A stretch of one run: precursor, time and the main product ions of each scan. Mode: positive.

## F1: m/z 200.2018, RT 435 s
1) m/z=128.064, I=59
2) m/z=141.070, I=93
3) m/z=142.074, I=37
4) m/z=142.094, I=46
5) m/z=145.062, I=42
6) m/z=155.086, I=166
7) m/z=156.095, I=89
8) m/z=157.103, I=39
9) m/z=158.003, I=45
10) m/z=159.014, I=54
11) m/z=160.087, I=81
12) m/z=161.102, I=36
13) m/z=162.057, I=53
14) m/z=169.103, I=43
15) m/z=170.107, I=225
16) m/z=173.084, I=48
17) m/z=175.987, I=46
18) m/z=177.953, I=44
19) m/z=185.131, I=145
20) m/z=198.190, I=42
21) m/z=200.201, I=1000

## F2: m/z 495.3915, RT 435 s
1) m/z=98.971, I=62
2) m/z=125.000, I=89
3) m/z=184.073, I=1000
4) m/z=216.139, I=53
5) m/z=235.168, I=43
6) m/z=237.148, I=42
7) m/z=259.168, I=43
8) m/z=274.185, I=56
9) m/z=281.251, I=65
10) m/z=287.201, I=42
11) m/z=287.243, I=37
12) m/z=311.258, I=36
13) m/z=358.761, I=62
14) m/z=361.279, I=36
15) m/z=381.766, I=52
16) m/z=382.800, I=55
17) m/z=453.214, I=40
18) m/z=478.841, I=52
19) m/z=485.790, I=53
20) m/z=488.674, I=58
21) m/z=493.257, I=76
22) m/z=493.401, I=38
23) m/z=495.393, I=331

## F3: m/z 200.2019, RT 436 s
1) m/z=102.970, I=56
2) m/z=110.040, I=56
3) m/z=111.033, I=61
4) m/z=115.063, I=65
5) m/z=116.110, I=79
6) m/z=117.074, I=58
7) m/z=129.045, I=55
8) m/z=137.097, I=48
9) m/z=140.023, I=53
10) m/z=142.078, I=56
11) m/z=145.067, I=46
12) m/z=147.117, I=43
13) m/z=153.069, I=68
14) m/z=155.086, I=194
15) m/z=156.101, I=42
16) m/z=158.001, I=127
17) m/z=161.059, I=55
18) m/z=161.101, I=50
19) m/z=161.133, I=42
20) m/z=163.150, I=75
21) m/z=169.102, I=71
22) m/z=170.109, I=387
23) m/z=173.099, I=50
24) m/z=183.028, I=57
25) m/z=183.101, I=73
26) m/z=185.134, I=59
27) m/z=200.200, I=1000

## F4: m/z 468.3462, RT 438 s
1) m/z=98.984, I=56
2) m/z=104.107, I=227
3) m/z=149.057, I=51
4) m/z=166.060, I=101
5) m/z=181.066, I=64
6) m/z=184.073, I=269
7) m/z=190.096, I=66
8) m/z=193.157, I=61
9) m/z=195.176, I=53
10) m/z=209.153, I=55
11) m/z=233.158, I=50
12) m/z=235.169, I=94
13) m/z=257.150, I=56
14) m/z=261.111, I=46
15) m/z=261.149, I=52
16) m/z=261.193, I=60
17) m/z=275.198, I=93
18) m/z=325.275, I=406
19) m/z=326.278, I=124
20) m/z=327.255, I=74
21) m/z=333.170, I=68
22) m/z=343.107, I=65
23) m/z=362.875, I=60
24) m/z=364.301, I=68
25) m/z=367.171, I=63
26) m/z=461.309, I=65
27) m/z=466.324, I=63
28) m/z=468.343, I=1000

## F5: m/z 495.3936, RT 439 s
1) m/z=105.108, I=24
2) m/z=125.001, I=123
3) m/z=166.068, I=18
4) m/z=179.109, I=18
5) m/z=183.138, I=29
6) m/z=183.979, I=25
7) m/z=184.074, I=1000
8) m/z=185.076, I=127
9) m/z=195.205, I=22
10) m/z=205.143, I=21
11) m/z=207.133, I=24
12) m/z=235.171, I=56
13) m/z=236.164, I=22
14) m/z=239.168, I=17
15) m/z=251.161, I=19
16) m/z=260.077, I=18
17) m/z=327.169, I=20
18) m/z=362.883, I=21
19) m/z=369.735, I=20
20) m/z=418.060, I=23
21) m/z=433.193, I=18
22) m/z=440.182, I=30
23) m/z=475.249, I=20
24) m/z=492.264, I=20
25) m/z=493.063, I=23
26) m/z=493.254, I=90
27) m/z=493.320, I=38
28) m/z=495.392, I=350

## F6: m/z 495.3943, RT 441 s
1) m/z=125.001, I=50
2) m/z=166.063, I=29
3) m/z=171.131, I=26
4) m/z=179.918, I=25
5) m/z=184.073, I=1000
6) m/z=185.079, I=59
7) m/z=186.073, I=20
8) m/z=222.199, I=27
9) m/z=251.138, I=31
10) m/z=265.106, I=26
11) m/z=266.247, I=22
12) m/z=269.217, I=38
13) m/z=276.180, I=27
14) m/z=289.142, I=20
15) m/z=290.187, I=21
16) m/z=300.159, I=30
17) m/z=312.321, I=20
18) m/z=321.253, I=26
19) m/z=353.739, I=26
20) m/z=367.190, I=23
21) m/z=391.201, I=27
22) m/z=405.159, I=20
23) m/z=458.294, I=28
24) m/z=471.748, I=25
25) m/z=493.250, I=36
26) m/z=493.317, I=43
27) m/z=493.390, I=37
28) m/z=495.392, I=629

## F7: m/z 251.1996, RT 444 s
1) m/z=93.070, I=112
2) m/z=106.081, I=93
3) m/z=109.098, I=116
4) m/z=125.000, I=294
5) m/z=126.001, I=88
6) m/z=133.104, I=154
7) m/z=138.094, I=80
8) m/z=166.116, I=83
9) m/z=173.133, I=102
10) m/z=175.074, I=108
11) m/z=179.106, I=108
12) m/z=184.073, I=1000
13) m/z=185.077, I=466
14) m/z=186.077, I=125
15) m/z=193.121, I=255
16) m/z=193.155, I=115
17) m/z=194.101, I=86
18) m/z=195.139, I=92
19) m/z=195.172, I=100
20) m/z=205.161, I=90
21) m/z=219.111, I=99
22) m/z=221.189, I=108
23) m/z=224.207, I=85
24) m/z=235.168, I=529
25) m/z=246.910, I=89
26) m/z=249.185, I=393
27) m/z=249.218, I=287
28) m/z=251.202, I=247

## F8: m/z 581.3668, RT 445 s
1) m/z=125.939, I=95
2) m/z=167.068, I=81
3) m/z=184.076, I=76
4) m/z=241.007, I=64
5) m/z=281.176, I=67
6) m/z=299.159, I=54
7) m/z=333.169, I=73
8) m/z=335.182, I=57
9) m/z=337.099, I=52
10) m/z=341.203, I=51
11) m/z=364.174, I=55
12) m/z=365.121, I=120
13) m/z=367.200, I=54
14) m/z=505.343, I=76
15) m/z=581.366, I=1000

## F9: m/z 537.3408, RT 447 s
1) m/z=184.070, I=81
2) m/z=199.096, I=50
3) m/z=223.096, I=51
4) m/z=269.130, I=73
5) m/z=275.128, I=48
6) m/z=279.237, I=55
7) m/z=297.234, I=69
8) m/z=329.093, I=67
9) m/z=332.145, I=72
10) m/z=337.107, I=78
11) m/z=401.758, I=74
12) m/z=417.276, I=110
13) m/z=423.216, I=98
14) m/z=423.331, I=51
15) m/z=431.253, I=50
16) m/z=475.274, I=99
17) m/z=476.280, I=84
18) m/z=519.770, I=73
19) m/z=534.347, I=252
20) m/z=535.288, I=45
21) m/z=535.362, I=126
22) m/z=537.340, I=1000

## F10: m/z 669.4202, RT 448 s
1) m/z=184.074, I=104
2) m/z=270.146, I=75
3) m/z=308.098, I=76
4) m/z=318.238, I=57
5) m/z=337.099, I=134
6) m/z=342.203, I=51
7) m/z=349.222, I=59
8) m/z=353.176, I=50
9) m/z=365.138, I=184
10) m/z=374.168, I=81
11) m/z=381.160, I=76
12) m/z=386.248, I=87
13) m/z=394.701, I=84
14) m/z=430.225, I=83
15) m/z=466.193, I=58
16) m/z=514.317, I=79
17) m/z=563.818, I=76
18) m/z=666.452, I=59
19) m/z=669.414, I=1000

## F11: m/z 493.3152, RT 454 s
1) m/z=59.022, I=44
2) m/z=104.107, I=97
3) m/z=111.122, I=41
4) m/z=125.001, I=158
5) m/z=135.087, I=41
6) m/z=150.070, I=37
7) m/z=166.061, I=103
8) m/z=173.093, I=40
9) m/z=184.073, I=1000
10) m/z=185.077, I=75
11) m/z=186.081, I=41
12) m/z=219.171, I=57
13) m/z=223.098, I=42
14) m/z=235.170, I=95
15) m/z=243.140, I=52
16) m/z=257.146, I=56
17) m/z=281.242, I=99
18) m/z=299.160, I=148
19) m/z=300.161, I=102
20) m/z=301.143, I=60
21) m/z=313.275, I=38
22) m/z=338.723, I=44
23) m/z=353.277, I=55
24) m/z=373.803, I=47
25) m/z=378.222, I=39
26) m/z=435.089, I=47
27) m/z=478.332, I=50
28) m/z=493.312, I=987

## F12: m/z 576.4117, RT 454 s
1) m/z=109.064, I=48
2) m/z=149.053, I=52
3) m/z=150.062, I=48
4) m/z=178.116, I=52
5) m/z=184.070, I=105
6) m/z=221.059, I=48
7) m/z=250.077, I=53
8) m/z=261.138, I=48
9) m/z=277.218, I=88
10) m/z=299.161, I=1000
11) m/z=299.235, I=48
12) m/z=300.162, I=196
13) m/z=300.287, I=67
14) m/z=301.141, I=414
15) m/z=301.217, I=80
16) m/z=302.150, I=112
17) m/z=303.227, I=66
18) m/z=313.318, I=48
19) m/z=315.177, I=54
20) m/z=317.210, I=66
21) m/z=333.164, I=80
22) m/z=337.106, I=74
23) m/z=365.136, I=76
24) m/z=366.129, I=48
25) m/z=418.817, I=50
26) m/z=438.727, I=52
27) m/z=439.723, I=48
28) m/z=576.412, I=271

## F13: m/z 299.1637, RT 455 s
1) m/z=105.070, I=22
2) m/z=121.102, I=27
3) m/z=123.118, I=24
4) m/z=133.095, I=61
5) m/z=149.094, I=21
6) m/z=177.130, I=23
7) m/z=239.238, I=20
8) m/z=244.143, I=28
9) m/z=257.152, I=62
10) m/z=257.247, I=31
11) m/z=258.153, I=41
12) m/z=276.190, I=28
13) m/z=279.230, I=42
14) m/z=282.281, I=44
15) m/z=285.164, I=28
16) m/z=297.186, I=24
17) m/z=297.239, I=19
18) m/z=297.293, I=28
19) m/z=299.162, I=1000

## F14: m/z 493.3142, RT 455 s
1) m/z=104.108, I=170
2) m/z=105.114, I=39
3) m/z=123.879, I=40
4) m/z=124.999, I=115
5) m/z=142.057, I=48
6) m/z=166.063, I=81
7) m/z=184.074, I=988
8) m/z=184.139, I=39
9) m/z=185.077, I=50
10) m/z=209.193, I=67
11) m/z=211.153, I=38
12) m/z=233.142, I=39
13) m/z=249.187, I=40
14) m/z=258.151, I=39
15) m/z=283.182, I=38
16) m/z=299.164, I=67
17) m/z=301.141, I=39
18) m/z=325.272, I=56
19) m/z=339.289, I=43
20) m/z=353.270, I=56
21) m/z=354.124, I=48
22) m/z=373.745, I=71
23) m/z=417.044, I=40
24) m/z=434.314, I=39
25) m/z=436.318, I=50
26) m/z=480.688, I=40
27) m/z=484.283, I=42
28) m/z=493.314, I=1000

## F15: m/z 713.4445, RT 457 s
1) m/z=124.120, I=50
2) m/z=134.107, I=49
3) m/z=184.074, I=57
4) m/z=293.174, I=34
5) m/z=365.129, I=39
6) m/z=367.137, I=46
7) m/z=373.232, I=44
8) m/z=386.272, I=37
9) m/z=399.218, I=35
10) m/z=435.203, I=45
11) m/z=437.215, I=36
12) m/z=439.254, I=52
13) m/z=443.283, I=54
14) m/z=446.251, I=39
15) m/z=710.492, I=57
16) m/z=711.451, I=33
17) m/z=713.444, I=1000

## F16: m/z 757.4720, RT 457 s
1) m/z=143.087, I=67
2) m/z=149.063, I=67
3) m/z=295.276, I=66
4) m/z=339.289, I=86
5) m/z=365.137, I=56
6) m/z=367.137, I=53
7) m/z=370.333, I=49
8) m/z=406.728, I=70
9) m/z=410.281, I=66
10) m/z=416.297, I=69
11) m/z=420.275, I=95
12) m/z=441.236, I=62
13) m/z=480.303, I=64
14) m/z=496.334, I=43
15) m/z=586.559, I=66
16) m/z=641.801, I=69
17) m/z=755.525, I=52
18) m/z=757.470, I=1000

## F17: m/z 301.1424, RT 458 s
1) m/z=47.049, I=70
2) m/z=97.062, I=70
3) m/z=131.091, I=63
4) m/z=145.098, I=61
5) m/z=181.096, I=82
6) m/z=188.111, I=91
7) m/z=207.030, I=80
8) m/z=212.231, I=56
9) m/z=245.114, I=85
10) m/z=258.154, I=47
11) m/z=259.159, I=144
12) m/z=266.261, I=49
13) m/z=274.214, I=75
14) m/z=276.128, I=72
15) m/z=277.707, I=76
16) m/z=280.182, I=53
17) m/z=291.170, I=67
18) m/z=299.162, I=481
19) m/z=301.142, I=1000

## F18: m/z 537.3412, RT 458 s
1) m/z=110.905, I=26
2) m/z=156.078, I=25
3) m/z=171.063, I=22
4) m/z=181.027, I=23
5) m/z=184.070, I=111
6) m/z=206.064, I=28
7) m/z=271.178, I=33
8) m/z=279.234, I=26
9) m/z=281.243, I=37
10) m/z=287.137, I=21
11) m/z=288.222, I=24
12) m/z=289.167, I=28
13) m/z=301.139, I=33
14) m/z=308.206, I=26
15) m/z=314.202, I=28
16) m/z=317.199, I=21
17) m/z=331.172, I=26
18) m/z=335.117, I=20
19) m/z=385.006, I=26
20) m/z=393.217, I=35
21) m/z=438.236, I=22
22) m/z=438.752, I=27
23) m/z=496.262, I=27
24) m/z=509.256, I=23
25) m/z=510.265, I=42
26) m/z=511.271, I=72
27) m/z=523.210, I=23
28) m/z=537.339, I=1000

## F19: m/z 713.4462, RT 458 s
1) m/z=107.050, I=30
2) m/z=185.084, I=31
3) m/z=193.088, I=30
4) m/z=299.168, I=24
5) m/z=315.201, I=20
6) m/z=317.201, I=37
7) m/z=348.162, I=38
8) m/z=365.286, I=23
9) m/z=371.220, I=33
10) m/z=401.276, I=20
11) m/z=405.251, I=40
12) m/z=417.202, I=27
13) m/z=419.228, I=31
14) m/z=434.321, I=28
15) m/z=506.361, I=22
16) m/z=695.314, I=23
17) m/z=709.504, I=31
18) m/z=711.429, I=24
19) m/z=711.499, I=40
20) m/z=713.446, I=1000

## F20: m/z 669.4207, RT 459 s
1) m/z=105.034, I=14
2) m/z=158.080, I=17
3) m/z=184.071, I=26
4) m/z=200.100, I=12
5) m/z=263.135, I=18
6) m/z=266.249, I=16
7) m/z=318.216, I=15
8) m/z=333.169, I=16
9) m/z=361.236, I=30
10) m/z=365.131, I=17
11) m/z=366.141, I=25
12) m/z=381.409, I=17
13) m/z=391.204, I=12
14) m/z=419.271, I=11
15) m/z=498.714, I=16
16) m/z=536.369, I=16
17) m/z=649.450, I=22
18) m/z=665.467, I=11
19) m/z=666.457, I=17
20) m/z=666.533, I=13
21) m/z=667.405, I=16
22) m/z=667.459, I=20
23) m/z=669.418, I=1000

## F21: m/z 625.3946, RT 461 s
1) m/z=183.092, I=17
2) m/z=184.074, I=13
3) m/z=186.080, I=19
4) m/z=199.095, I=30
5) m/z=255.153, I=25
6) m/z=271.154, I=33
7) m/z=301.141, I=15
8) m/z=317.202, I=14
9) m/z=321.248, I=15
10) m/z=329.199, I=16
11) m/z=333.170, I=30
12) m/z=334.173, I=13
13) m/z=341.305, I=22
14) m/z=345.234, I=19
15) m/z=351.191, I=27
16) m/z=365.136, I=73
17) m/z=366.133, I=25
18) m/z=450.370, I=31
19) m/z=453.238, I=21
20) m/z=458.323, I=21
21) m/z=621.423, I=17
22) m/z=622.420, I=19
23) m/z=625.390, I=1000

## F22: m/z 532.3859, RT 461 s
1) m/z=104.106, I=59
2) m/z=109.062, I=67
3) m/z=121.069, I=60
4) m/z=128.064, I=68
5) m/z=177.110, I=161
6) m/z=184.079, I=67
7) m/z=185.081, I=67
8) m/z=199.087, I=91
9) m/z=221.135, I=108
10) m/z=233.190, I=271
11) m/z=234.197, I=135
12) m/z=265.163, I=62
13) m/z=271.150, I=61
14) m/z=277.214, I=134
15) m/z=297.172, I=71
16) m/z=315.179, I=100
17) m/z=339.150, I=67
18) m/z=389.271, I=137
19) m/z=391.281, I=84
20) m/z=403.229, I=398
21) m/z=409.298, I=60
22) m/z=469.323, I=71
23) m/z=471.340, I=93
24) m/z=513.318, I=77
25) m/z=515.355, I=895
26) m/z=516.362, I=302
27) m/z=530.291, I=60
28) m/z=532.384, I=1000

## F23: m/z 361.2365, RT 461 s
1) m/z=51.074, I=54
2) m/z=105.033, I=201
3) m/z=116.880, I=48
4) m/z=125.002, I=48
5) m/z=128.039, I=49
6) m/z=136.042, I=48
7) m/z=137.082, I=38
8) m/z=148.939, I=47
9) m/z=160.006, I=48
10) m/z=163.076, I=699
11) m/z=228.038, I=57
12) m/z=243.093, I=54
13) m/z=270.254, I=34
14) m/z=272.229, I=52
15) m/z=301.140, I=150
16) m/z=302.144, I=47
17) m/z=302.703, I=43
18) m/z=302.974, I=47
19) m/z=305.313, I=45
20) m/z=319.149, I=41
21) m/z=341.163, I=49
22) m/z=345.229, I=32
23) m/z=350.161, I=47
24) m/z=359.220, I=62
25) m/z=359.251, I=54
26) m/z=359.317, I=40
27) m/z=359.379, I=34
28) m/z=361.235, I=1000

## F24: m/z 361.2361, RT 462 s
1) m/z=105.034, I=178
2) m/z=144.136, I=55
3) m/z=149.060, I=52
4) m/z=163.075, I=510
5) m/z=164.077, I=130
6) m/z=175.069, I=52
7) m/z=184.075, I=92
8) m/z=217.164, I=50
9) m/z=237.128, I=49
10) m/z=249.114, I=44
11) m/z=259.172, I=50
12) m/z=297.142, I=53
13) m/z=301.134, I=59
14) m/z=303.078, I=52
15) m/z=344.298, I=53
16) m/z=347.261, I=42
17) m/z=359.032, I=34
18) m/z=359.192, I=43
19) m/z=359.238, I=104
20) m/z=361.234, I=1000

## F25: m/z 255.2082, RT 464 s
1) m/z=104.110, I=19
2) m/z=105.067, I=18
3) m/z=109.100, I=35
4) m/z=120.062, I=85
5) m/z=125.001, I=134
6) m/z=127.152, I=14
7) m/z=146.072, I=20
8) m/z=147.120, I=19
9) m/z=155.180, I=34
10) m/z=164.977, I=18
11) m/z=170.120, I=19
12) m/z=173.842, I=20
13) m/z=184.074, I=1000
14) m/z=185.077, I=134
15) m/z=193.193, I=20
16) m/z=197.231, I=21
17) m/z=214.984, I=15
18) m/z=217.157, I=26
19) m/z=219.212, I=26
20) m/z=221.233, I=28
21) m/z=235.165, I=27
22) m/z=235.206, I=45
23) m/z=237.187, I=27
24) m/z=237.217, I=24
25) m/z=239.239, I=58
26) m/z=253.172, I=31
27) m/z=253.215, I=51
28) m/z=255.207, I=78

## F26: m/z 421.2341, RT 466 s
1) m/z=104.109, I=76
2) m/z=107.087, I=78
3) m/z=146.978, I=103
4) m/z=149.130, I=104
5) m/z=157.091, I=76
6) m/z=170.030, I=79
7) m/z=184.075, I=134
8) m/z=185.072, I=48
9) m/z=194.134, I=77
10) m/z=241.015, I=51
11) m/z=251.194, I=59
12) m/z=255.207, I=99
13) m/z=274.185, I=71
14) m/z=329.199, I=51
15) m/z=373.749, I=73
16) m/z=419.180, I=51
17) m/z=419.235, I=59
18) m/z=421.231, I=1000

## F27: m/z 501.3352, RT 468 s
1) m/z=104.108, I=269
2) m/z=105.109, I=77
3) m/z=132.107, I=133
4) m/z=146.987, I=109
5) m/z=188.040, I=93
6) m/z=223.099, I=104
7) m/z=261.165, I=103
8) m/z=279.107, I=75
9) m/z=279.223, I=84
10) m/z=281.202, I=72
11) m/z=283.222, I=114
12) m/z=345.209, I=108
13) m/z=356.260, I=82
14) m/z=361.269, I=63
15) m/z=374.754, I=127
16) m/z=381.758, I=79
17) m/z=399.266, I=79
18) m/z=399.747, I=73
19) m/z=401.244, I=115
20) m/z=434.208, I=71
21) m/z=445.268, I=1000
22) m/z=446.271, I=276
23) m/z=470.815, I=75
24) m/z=482.363, I=94
25) m/z=494.327, I=73
26) m/z=498.309, I=62
27) m/z=499.398, I=85
28) m/z=501.335, I=158

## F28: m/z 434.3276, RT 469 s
1) m/z=97.101, I=84
2) m/z=129.069, I=82
3) m/z=131.052, I=57
4) m/z=132.065, I=79
5) m/z=137.058, I=120
6) m/z=145.063, I=126
7) m/z=149.059, I=60
8) m/z=151.072, I=80
9) m/z=155.013, I=61
10) m/z=157.079, I=58
11) m/z=161.053, I=64
12) m/z=175.073, I=64
13) m/z=178.086, I=139
14) m/z=179.074, I=66
15) m/z=207.069, I=199
16) m/z=232.126, I=91
17) m/z=240.254, I=75
18) m/z=266.290, I=126
19) m/z=280.148, I=80
20) m/z=348.155, I=53
21) m/z=388.336, I=116
22) m/z=389.290, I=73
23) m/z=389.328, I=55
24) m/z=404.297, I=84
25) m/z=432.230, I=53
26) m/z=432.341, I=82
27) m/z=434.330, I=1000

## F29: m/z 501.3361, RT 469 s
1) m/z=97.071, I=78
2) m/z=104.106, I=359
3) m/z=105.112, I=87
4) m/z=106.054, I=79
5) m/z=123.121, I=85
6) m/z=146.981, I=211
7) m/z=215.154, I=75
8) m/z=223.093, I=79
9) m/z=233.157, I=77
10) m/z=241.120, I=74
11) m/z=245.164, I=82
12) m/z=261.161, I=140
13) m/z=271.134, I=81
14) m/z=273.915, I=77
15) m/z=280.151, I=79
16) m/z=283.223, I=108
17) m/z=323.124, I=77
18) m/z=365.133, I=102
19) m/z=389.287, I=91
20) m/z=397.268, I=75
21) m/z=400.236, I=77
22) m/z=401.234, I=100
23) m/z=445.268, I=1000
24) m/z=446.276, I=225
25) m/z=455.260, I=79
26) m/z=465.763, I=82
27) m/z=483.325, I=79
28) m/z=501.336, I=241

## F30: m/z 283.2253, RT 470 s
1) m/z=120.937, I=80
2) m/z=135.123, I=65
3) m/z=140.098, I=84
4) m/z=147.125, I=75
5) m/z=149.101, I=80
6) m/z=152.820, I=77
7) m/z=165.124, I=71
8) m/z=179.145, I=77
9) m/z=184.074, I=121
10) m/z=195.064, I=77
11) m/z=197.183, I=80
12) m/z=209.158, I=83
13) m/z=209.189, I=98
14) m/z=210.968, I=98
15) m/z=223.169, I=61
16) m/z=225.098, I=77
17) m/z=243.170, I=61
18) m/z=247.167, I=80
19) m/z=261.155, I=71
20) m/z=263.159, I=65
21) m/z=263.237, I=140
22) m/z=264.126, I=84
23) m/z=268.298, I=567
24) m/z=280.258, I=130
25) m/z=281.176, I=66
26) m/z=281.212, I=100
27) m/z=281.264, I=315
28) m/z=283.223, I=1000

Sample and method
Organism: Cyanobacteria
Mass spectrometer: maXis
Preparation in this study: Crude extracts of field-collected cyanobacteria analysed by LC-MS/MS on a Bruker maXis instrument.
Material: field-collected marine cyanobacteria crude extract
Method: maXis LC-MS/MS
Dataset: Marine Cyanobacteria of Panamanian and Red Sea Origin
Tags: cyanobacteria
